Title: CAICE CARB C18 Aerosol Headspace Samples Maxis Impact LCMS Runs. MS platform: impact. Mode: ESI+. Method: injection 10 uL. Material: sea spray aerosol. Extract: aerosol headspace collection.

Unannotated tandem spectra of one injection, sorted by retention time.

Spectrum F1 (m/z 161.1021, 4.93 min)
(64.985 618); (67.919 854); (88.886 964);
(96.990 1363); (97.996 927); (98.974 1800);
(102.973 654); (104.050 1000); (105.054 927);
(119.064 1872); (120.009 637); (120.981 927);
(126.104 1073); (126.972 673); (131.061 7255);
(132.018 800); (132.068 9999); (133.075 1490);
(134.073 637); (144.079 854); (145.079 4909);
(146.014 763); (146.087 891); (147.085 982);
(149.084 673); (151.004 800); (159.098 763)

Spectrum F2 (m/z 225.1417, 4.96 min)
(91.048 1280); (97.065 1082); (107.086 975);
(109.066 793); (112.997 839); (122.066 793);
(123.083 3293); (124.087 1463); (125.060 4938);
(135.120 1235); (136.091 839); (136.110 808);
(137.134 1722); (139.071 915); (145.101 823);
(146.110 808); (147.089 869); (147.115 915);
(149.096 1174); (152.088 1463); (153.051 2134);
(158.982 869); (161.130 1097); (163.121 854);
(167.107 915); (169.086 9999); (170.093 1311);
(174.105 975); (177.087 1006); (178.921 960);
(179.142 915); (191.107 2455); (192.121 884);
(205.111 900); (207.140 5136); (208.146 945)

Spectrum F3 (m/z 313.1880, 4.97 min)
(109.104 2371); (115.034 2744); (123.082 4604);
(131.961 2325); (134.080 2232); (141.111 3768);
(148.105 2232); (162.135 2837); (162.959 2651);
(169.040 2557); (177.077 2976); (178.089 2651);
(179.041 2791); (181.117 2325); (182.047 2232);
(185.025 2930); (185.083 2511); (192.093 2698);
(193.061 2744); (219.119 2557); (219.855 2418);
(224.047 2744); (229.100 2371); (231.965 2279);
(235.048 2232); (241.165 2371); (247.168 2371);
(256.136 2464); (256.216 2791); (256.984 2418);
(257.095 2464); (267.023 2418); (267.114 3440);
(271.155 9999); (275.060 3719); (293.122 2279)

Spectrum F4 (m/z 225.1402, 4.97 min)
(63.065 986); (96.996 1122); (105.067 1509);
(107.084 1006); (111.046 1238); (119.084 1760);
(123.081 2649); (123.952 986); (124.027 1083);
(125.060 2612); (126.068 909); (131.083 1064);
(135.123 909); (137.100 909); (141.021 1296);
(145.099 1044); (146.105 986); (149.069 1102);
(149.092 1625); (150.960 909); (151.038 909);
(153.059 986); (155.021 948); (163.114 967);
(167.928 1006); (169.085 9999); (170.147 948);
(174.858 909); (175.148 1064); (177.090 1141);
(198.064 1199); (199.090 1160); (206.095 1257);
(207.038 928); (207.135 4062); (223.099 1025)

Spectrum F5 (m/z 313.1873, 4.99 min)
(110.076 2701); (111.078 2341); (112.078 2387);
(122.882 2522); (141.115 6258); (155.035 2476);
(157.030 2297); (176.075 2251); (183.070 2432);
(186.938 2522); (186.984 2567); (191.058 2251);
(194.951 2567); (196.877 2567); (197.039 2972);
(201.180 2612); (204.810 2432); (213.131 2387);
(213.971 2836); (215.012 2251); (216.966 2251);
(220.182 2387); (237.065 2882); (241.122 2251);
(243.065 2747); (245.745 2432); (249.095 2297);
(256.984 2972); (261.029 2612); (266.122 2567);
(267.122 2747); (271.155 9999); (271.768 2251);
(272.153 3423); (272.950 3109); (309.267 2251)

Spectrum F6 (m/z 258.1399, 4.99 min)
(64.940 1153); (98.975 3076); (99.982 1133);
(109.062 1113); (111.082 1680); (114.948 2490);
(117.034 1214); (117.073 1922); (124.077 1518);
(127.075 1295); (129.067 1276); (132.070 1518);
(132.959 2307); (142.956 1578); (143.073 1113);
(144.078 1842); (145.082 2328); (146.097 9999);
(147.108 1599); (149.960 1922); (150.972 3178);
(159.110 1174); (160.030 1113); (170.096 4899);
(172.113 7367); (173.112 1882); (173.963 1133);
(177.004 1255); (183.065 1133); (188.107 3664);
(191.969 1356); (203.102 1377); (214.124 2085);
(216.142 5849); (217.174 1276); (225.060 1174)

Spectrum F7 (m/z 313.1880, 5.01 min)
(91.054 2304); (95.065 2903); (98.065 2304);
(123.076 3687); (125.083 2535); (133.064 2304);
(135.083 2718); (139.113 2487); (141.016 2350);
(141.064 2858); (141.094 2903); (141.121 7328);
(149.070 2442); (161.096 2580); (161.144 2397);
(182.992 2627); (192.918 2627); (197.103 2442);
(202.845 2580); (211.015 2397); (211.069 2948);
(211.130 2535); (224.148 2442); (228.147 2535);
(229.940 2627); (234.166 2765); (240.141 2487);
(241.094 2535); (245.150 2397); (252.224 2442);
(260.936 2442); (271.151 9999); (272.158 2948);
(273.775 2350); (287.027 2350); (311.196 2350)

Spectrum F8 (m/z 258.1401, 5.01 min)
(98.974 1223); (117.054 515); (118.066 1025);
(123.082 467); (131.073 976); (132.074 617);
(132.958 1626); (139.002 392); (140.066 354);
(142.952 622); (143.068 359); (144.081 2065);
(145.085 526); (146.097 9999); (147.099 729);
(150.967 413); (158.099 815); (159.010 472);
(170.097 2001); (171.105 413); (172.113 6689);
(173.117 1266); (174.117 563); (174.958 467);
(177.140 408); (179.096 499); (188.108 3979);
(191.969 542); (198.125 472); (198.933 408);
(200.102 526); (214.123 702); (215.129 1121);
(216.139 2710); (217.146 681); (219.077 386)

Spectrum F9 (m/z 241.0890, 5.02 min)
(91.055 1285); (95.075 1308); (95.089 1355);
(98.973 9184); (110.900 1308); (116.940 1355);
(116.985 2173); (117.073 1285); (130.079 1308);
(138.131 1378); (142.121 1449); (144.068 1495);
(147.116 1378); (156.068 2219); (157.081 2267);
(158.998 1308); (159.090 2290); (163.153 1799);
(169.074 2079); (170.076 1705); (171.091 4484);
(174.900 1262); (180.133 1565); (181.072 1355);
(195.093 5468); (198.112 1401); (199.090 8876);
(208.068 1401); (213.077 1285); (213.114 1355);
(221.082 2639); (221.155 1308); (222.079 2710);
(223.088 9999); (224.101 2990); (226.172 1285)

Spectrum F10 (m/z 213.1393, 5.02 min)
(82.934 1196); (93.067 1174); (96.947 1377);
(100.074 1061); (105.071 993); (110.057 1241);
(111.086 1355); (111.867 1016); (111.981 1151);
(114.946 2573); (115.055 1083); (116.053 1377);
(116.923 993); (117.069 1557); (119.097 1196);
(130.963 1265); (131.951 2416); (131.969 1986);
(132.958 9999); (140.071 1038); (142.954 4921);
(147.986 1422); (150.967 2822); (151.035 1061);
(154.902 1151); (155.975 1016); (158.936 2054);
(167.975 1016); (173.963 2663); (183.095 1241);
(191.050 1241); (191.969 2888); (205.043 1377);
(207.050 1151); (209.996 1241); (211.099 1670)

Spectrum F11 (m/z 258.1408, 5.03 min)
(98.974 965); (106.065 496); (109.063 299);
(111.081 329); (117.057 503); (118.065 1396);
(129.073 282); (130.066 471); (131.072 1089);
(131.949 274); (132.077 208); (132.959 435);
(144.082 2671); (145.085 601); (146.097 9999);
(147.103 885); (150.969 403); (151.077 233);
(157.087 297); (158.096 1027); (170.097 1667);
(171.100 556); (172.113 9950); (173.116 1343);
(173.957 250); (186.095 282); (188.108 3901);
(189.111 456); (198.125 229); (200.112 456);
(212.101 350); (214.124 989); (215.131 792);
(216.140 3593); (217.141 900); (256.133 278)

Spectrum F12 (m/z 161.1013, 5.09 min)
(60.972 925); (70.083 624); (98.979 1328);
(102.979 945); (104.048 1046); (105.059 885);
(107.049 1791); (111.013 1006); (111.979 965);
(116.054 965); (117.065 704); (118.057 785);
(118.897 845); (119.057 1691); (120.059 1731);
(120.077 1066); (122.949 925); (123.004 785);
(129.047 1066); (130.063 925); (131.026 885);
(131.063 4567); (132.069 9999); (133.071 1187);
(140.995 704); (145.038 704); (145.076 3842);
(146.084 3159); (147.052 785); (147.112 986);
(157.020 925); (158.029 704)
